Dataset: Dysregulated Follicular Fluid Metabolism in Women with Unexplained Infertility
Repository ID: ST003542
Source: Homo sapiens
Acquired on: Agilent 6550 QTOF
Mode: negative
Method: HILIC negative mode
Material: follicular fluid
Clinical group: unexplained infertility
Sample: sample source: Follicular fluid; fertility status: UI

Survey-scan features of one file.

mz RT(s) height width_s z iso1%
443.1677 45 7.8e2 5 - -
926.0276 45 7.4e2 14 - -
546.9973 45 7.3e2 15 - -
636.9991 45 7.1e2 5 - -
172.8272 46 1.1e3 19 - -
849.0104 46 9.6e2 17 - -
799.0218 46 9.5e2 27 - -
210.8388 46 9.3e2 13 - -
439.2772 46 8.5e2 21 - -
388.9877 46 7.8e2 23 - -
290.9844 46 7.6e2 15 - -
914.0205 46 7.2e2 15 - -
230.9837 46 7.0e2 12 - -
309.1125 46 6.9e2 22 - -
998.0314 46 6.7e2 21 - -
789.0189 47 1.1e3 25 - -
685.0121 47 1.0e3 48 - -
885.0276 47 9.5e2 13 - -
171.0122 47 9.2e2 7 - -
589.0138 47 9.0e2 22 - -
695.0062 47 8.9e2 29 - -
645.0096 47 8.6e2 35 - -
502.2039 47 8.5e2 21 - -
741.0091 47 8.3e2 23 - -
282.0364 47 8.1e2 18 - -
580.9991 47 7.9e2 11 - -
858.0249 47 6.7e2 10 - -
902.0263 47 6.6e2 26 - -
385.1311 48 1.3e3 21 - -
130.9919 48 8.6e2 12 - -
517.0024 48 7.4e2 10 - -
833.0147 49 1.1e3 28 - -
957.0243 49 1.1e3 13 - -
118.0277 49 9.8e2 8 - -
667.0152 49 9.6e2 13 - -
167.8332 49 8.7e2 40 - -
531.0050 49 8.1e2 17 - -
126.0278 49 7.8e2 14 - -
307.0362 49 7.4e2 11 - -
590.9996 49 7.0e2 12 - -
831.0211 50 8.7e2 30 - -
981.0380 50 8.0e2 12 - -
731.0140 55 1.1e3 44 - -
327.0113 55 9.8e2 8 - -
657.0128 55 8.1e2 43 - -
583.0051 55 8.0e2 12 - -
137.0319 56 3.6e3 21 - -
967.7207 57 3.6e3 11 - -
897.0193 57 1.0e3 38 - -
901.0217 57 1.0e3 29 - -
817.0189 57 1.0e3 40 - -
903.0279 61 1.2e3 45 - -
925.0244 61 1.1e3 23 - -
845.0143 61 1.0e3 22 - -
695.0182 61 9.1e2 21 - -
425.2532 70 4.1e3 16 - -
451.2047 76 3.8e3 20 - -
493.1463 76 2.9e3 14 - -
553.2838 76 2.6e3 14 - -
445.1443 76 2.6e3 14 - -
285.0728 80 4.8e3 22 - -
469.1239 80 4.7e3 39 - -
387.1006 80 4.5e3 20 - -
573.1703 80 4.1e3 14 - -
860.6284 80 3.7e3 17 1 63
345.1273 80 3.4e3 26 - -
505.1763 80 3.0e3 28 - -
545.1525 80 2.9e3 26 - -
507.1584 80 2.3e3 28 - -
391.1341 84 5.0e3 35 - -
535.1535 84 4.7e3 26 - -
253.0794 84 4.7e3 22 - -
603.1583 84 4.0e3 22 - -
769.2424 84 3.9e3 26 - -
583.1703 84 3.4e3 22 - -
457.2333 84 3.3e3 26 - -
541.1659 84 3.2e3 30 - -
520.1649 84 2.5e3 67 - -
403.1408 84 2.3e3 17 - -
637.1918 84 2.2e3 22 - -
863.6415 84 1.8e3 17 - -
539.1829 89 4.7e3 22 - -
727.2095 89 4.5e3 26 - -
449.1696 89 4.0e3 36 - -
906.6681 89 3.3e3 22 - -
315.0474 89 3.2e3 66 - -
195.0271 89 3.1e3 36 - -
817.5896 89 3.0e3 35 - -
585.2765 89 2.4e3 22 - -
774.5376 89 2.1e3 22 - -
469.2138 89 2.0e3 72 - -
315.2499 94 5.0e3 17 - -
463.1531 94 4.8e3 52 - -
498.1661 94 3.6e3 26 - -
311.2176 94 3.4e3 47 - -
255.0235 94 3.2e3 22 - -
764.5360 94 3.2e3 31 - -
903.5739 94 2.7e3 27 - -
500.1354 94 2.4e3 37 - -
829.6353 94 2.2e3 36 - -
